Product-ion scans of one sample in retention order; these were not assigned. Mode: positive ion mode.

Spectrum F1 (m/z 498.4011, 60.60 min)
{"data": [[159.0932, 7], [208.8176, 7], [226.9011, 6], [257.1848, 6], [299.2597, 8], [365.2054, 6], [380.8654, 6], [432.7740, 6], [435.3091, 7], [435.3472, 20], [435.3822, 9], [438.4310, 12], [453.3374, 16], [480.1272, 23], [480.3704, 7], [480.4091, 12], [480.4417, 28], [480.9783, 10], [481.0221, 8], [481.1033, 33], [481.2772, 6], [481.3737, 100]]}

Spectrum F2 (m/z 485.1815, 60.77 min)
{"data": [[132.0759, 5], [176.9307, 4], [201.9583, 6], [214.2511, 5], [227.2690, 5], [242.0838, 4], [267.0658, 6], [270.7458, 5], [271.7970, 5], [275.9314, 5], [302.1948, 10], [310.0938, 5], [316.8479, 4], [337.2124, 12], [342.0579, 6], [354.2380, 12], [355.2222, 7], [363.0638, 5], [363.7570, 4], [422.2583, 9], [439.3572, 5], [440.1236, 10], [449.4293, 5], [467.0874, 35], [467.3212, 26], [467.3580, 16], [468.1190, 33], [468.3065, 19], [468.3610, 100]]}

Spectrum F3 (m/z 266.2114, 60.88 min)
{"data": [[64.9420, 4], [67.0147, 5], [72.0800, 5], [76.9252, 5], [93.8961, 4], [120.1304, 5], [130.0008, 5], [142.9022, 6], [192.1453, 5], [196.2192, 5], [214.0779, 6], [218.7457, 5], [221.0416, 5], [238.0490, 7], [244.0595, 18], [249.9877, 20], [250.9678, 100], [252.0715, 6], [253.0650, 26]]}

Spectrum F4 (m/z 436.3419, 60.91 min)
{"data": [[182.1538, 3], [195.1228, 3], [209.1649, 20], [210.1489, 16], [210.1683, 6], [211.1521, 5], [226.1914, 55], [227.1948, 14], [228.1594, 3], [265.2163, 5], [309.2527, 2], [326.2805, 2], [335.2443, 6], [336.2281, 100], [337.2317, 54], [391.2822, 2], [391.3423, 9], [417.3224, 32], [418.3259, 22], [436.3365, 4]]}

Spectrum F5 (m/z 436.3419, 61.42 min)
{"data": [[195.1228, 3], [209.1648, 21], [210.1489, 18], [210.1681, 5], [211.1521, 5], [226.1914, 52], [227.1949, 14], [228.1595, 4], [265.2160, 6], [309.2532, 3], [326.2797, 2], [335.2441, 5], [336.2281, 100], [337.2317, 51], [391.3421, 10], [417.3223, 30], [418.3258, 24], [436.3371, 4]]}

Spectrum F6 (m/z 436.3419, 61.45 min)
{"data": [[123.9902, 6], [142.8958, 6], [178.7895, 6], [195.1230, 11], [209.1645, 18], [210.1494, 10], [210.1682, 21], [211.1525, 13], [220.7956, 5], [226.1915, 29], [227.1947, 38], [228.1981, 12], [265.2158, 15], [266.2195, 35], [290.0384, 5], [327.9523, 6], [336.2279, 26], [337.2316, 100], [338.2355, 51], [347.3493, 5], [392.2880, 55], [392.3453, 43], [394.0996, 6], [418.3252, 22], [419.3297, 35], [432.1524, 7], [436.3391, 7]]}

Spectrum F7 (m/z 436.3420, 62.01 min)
{"data": [[182.1538, 3], [195.1229, 3], [209.1649, 22], [210.1488, 18], [210.1683, 6], [211.1524, 5], [226.1914, 51], [227.1949, 17], [228.1591, 4], [251.1997, 2], [265.2164, 12], [309.2539, 3], [327.1994, 3], [335.2443, 5], [336.2281, 100], [337.2318, 63], [391.2841, 8], [391.3423, 11], [417.3222, 26], [418.3258, 28], [436.3375, 4]]}

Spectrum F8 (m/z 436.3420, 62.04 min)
{"data": [[138.1670, 7], [156.0232, 8], [156.9824, 7], [161.0142, 6], [193.8241, 8], [194.9825, 6], [204.8152, 7], [209.1655, 10], [210.1487, 10], [210.1686, 18], [211.1522, 13], [213.9159, 8], [226.1911, 23], [227.1945, 43], [228.1976, 10], [256.2889, 6], [257.2686, 7], [265.2160, 20], [266.2198, 28], [336.2289, 22], [337.2316, 85], [338.2350, 59], [347.0549, 7], [353.2212, 7], [375.1934, 6], [391.2860, 9], [392.2878, 100], [392.3456, 22], [418.3253, 29], [419.3296, 36], [436.3369, 12]]}

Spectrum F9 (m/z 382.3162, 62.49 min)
{"data": [[103.0753, 100], [109.1426, 4], [111.0427, 4], [175.1328, 35], [190.0615, 4], [275.7792, 5], [302.7236, 5], [317.0391, 5], [319.3461, 4], [337.2225, 16], [337.2589, 9], [350.0666, 12]]}

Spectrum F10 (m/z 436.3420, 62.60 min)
{"data": [[182.1538, 2], [195.1221, 2], [209.1649, 23], [210.1489, 17], [210.1685, 9], [211.1523, 6], [226.1914, 49], [227.1949, 21], [228.1593, 4], [265.2163, 10], [309.2735, 2], [326.2797, 3], [335.2440, 6], [336.2281, 100], [337.2318, 75], [391.2838, 8], [391.3416, 7], [417.3224, 31], [418.3259, 34], [436.3378, 3]]}

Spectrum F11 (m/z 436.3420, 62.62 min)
{"data": [[114.0140, 6], [127.8621, 5], [139.1525, 5], [188.7990, 5], [190.1219, 5], [201.7902, 5], [201.7955, 5], [211.1523, 8], [226.1910, 11], [227.1950, 27], [234.1027, 5], [234.1515, 6], [238.9312, 5], [241.8761, 5], [248.0230, 6], [261.1099, 5], [265.2153, 11], [266.2194, 18], [278.1769, 7], [286.9409, 6], [287.0900, 5], [303.7252, 5], [337.2314, 31], [338.2348, 36], [358.0300, 5], [379.9069, 4], [379.9145, 4], [391.2832, 9], [392.2877, 100], [392.3457, 13], [402.3342, 9], [403.7686, 6], [418.3271, 7], [419.3302, 18], [419.3633, 12], [420.3476, 8]]}

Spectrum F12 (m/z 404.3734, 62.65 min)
{"data": [[100.9963, 4], [110.8812, 5], [135.0123, 5], [164.2038, 5], [166.0864, 9], [170.0731, 6], [202.8971, 5], [241.9948, 5], [277.1620, 4], [281.3366, 5], [285.2675, 8], [303.1652, 6], [341.2509, 100], [344.3087, 15], [359.0592, 16], [360.2080, 5], [368.6881, 5], [368.9926, 6], [372.2464, 13], [376.3551, 5]]}

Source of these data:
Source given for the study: environmental samples
Acquired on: LTQ Orbitrap Velos Pro
Treatment: DBNPA biocide
Setting: West Elk stream
Microcosm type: biotic
Material: stream water
Time: day 21
Health: hydraulic fracturing unimpacted
Project: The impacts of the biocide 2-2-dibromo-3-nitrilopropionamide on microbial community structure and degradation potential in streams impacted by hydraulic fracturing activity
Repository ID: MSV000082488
